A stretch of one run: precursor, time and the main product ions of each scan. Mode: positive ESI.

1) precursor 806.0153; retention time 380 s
125.000[15], 184.073[659], 185.076[41], 758.570[46], 759.574[50], 783.580[12], 784.583[1000], 785.585[976], 786.586[54]

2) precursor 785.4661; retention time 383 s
86.098[17], 125.000[50], 184.074[1000], 185.077[151], 522.358[11], 783.059[41]

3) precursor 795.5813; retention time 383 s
146.980[33], 184.073[540], 185.077[84], 186.079[26], 502.328[43], 504.343[78], 601.519[35], 623.497[88], 623.517[36], 626.493[36], 654.568[31], 747.492[151], 759.575[27], 781.546[40], 783.550[27], 784.582[1000], 785.585[409], 786.585[551], 787.367[27], 787.586[486], 788.590[236], 795.583[669]

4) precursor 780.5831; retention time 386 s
125.000[15], 184.073[726], 185.076[41], 721.465[13], 721.486[29], 756.149[31], 758.569[1000], 759.569[522], 780.573[832]

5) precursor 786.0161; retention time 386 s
86.098[42], 125.000[98], 166.063[15], 184.073[1000], 184.850[19], 184.962[49], 185.076[352], 496.339[14], 497.342[21], 523.357[12], 602.519[20], 783.066[125]

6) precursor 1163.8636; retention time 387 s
184.073[101], 758.569[529], 759.571[207], 773.589[14], 782.068[11], 784.582[1000], 785.588[512], 1163.881[13]

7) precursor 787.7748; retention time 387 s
125.000[30], 184.074[1000], 185.076[445], 186.078[310], 187.080[40], 772.583[112], 773.585[112], 784.581[134], 785.059[59], 785.582[128]

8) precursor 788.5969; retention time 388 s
125.001[6], 184.073[173], 185.076[65], 186.078[68], 187.080[14], 603.529[5], 758.592[6], 772.579[31], 773.585[50], 774.580[9], 774.598[12], 784.584[17], 784.613[6], 785.550[8], 785.584[31], 786.594[34], 788.594[1000]

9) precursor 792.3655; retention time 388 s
86.098[27], 125.000[40], 184.073[933], 603.522[19], 607.541[47], 650.523[44], 651.517[27], 651.534[24], 732.603[26], 758.540[36], 758.574[499], 759.574[39], 782.565[809], 782.633[21], 783.559[27], 784.584[1000], 785.608[69], 790.063[27], 790.581[32]

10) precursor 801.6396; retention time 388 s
86.097[11], 184.073[399], 186.077[8], 219.178[36], 437.309[32], 463.324[24], 783.634[68], 784.551[60], 784.579[583], 785.562[25], 785.599[11], 786.596[23], 801.641[1000]

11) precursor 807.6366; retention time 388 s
125.000[6], 146.982[10], 184.073[403], 185.076[17], 601.520[5], 602.518[20], 623.495[16], 624.502[77], 747.503[7], 748.493[100], 784.586[60], 785.592[50], 786.588[53], 787.591[19], 789.620[13], 804.961[5], 805.005[7], 807.630[1000]

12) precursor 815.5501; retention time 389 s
184.073[115], 185.078[21], 219.182[13], 478.340[24], 528.354[35], 630.557[77], 632.528[34], 687.439[24], 690.273[16], 756.518[56], 784.578[106], 785.579[64], 785.601[19], 786.562[40], 796.562[14], 808.567[32], 809.571[14], 810.565[32], 810.600[85], 811.578[19], 811.613[21], 815.562[1000]

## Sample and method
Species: Homo sapiens
Run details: time: visit 1; clinical group: metabolic syndrome; material: plasma
Study: Metabolomics Workbench ST000663 - GNPS - Metabolic Syndrome Plasma Lipidomics
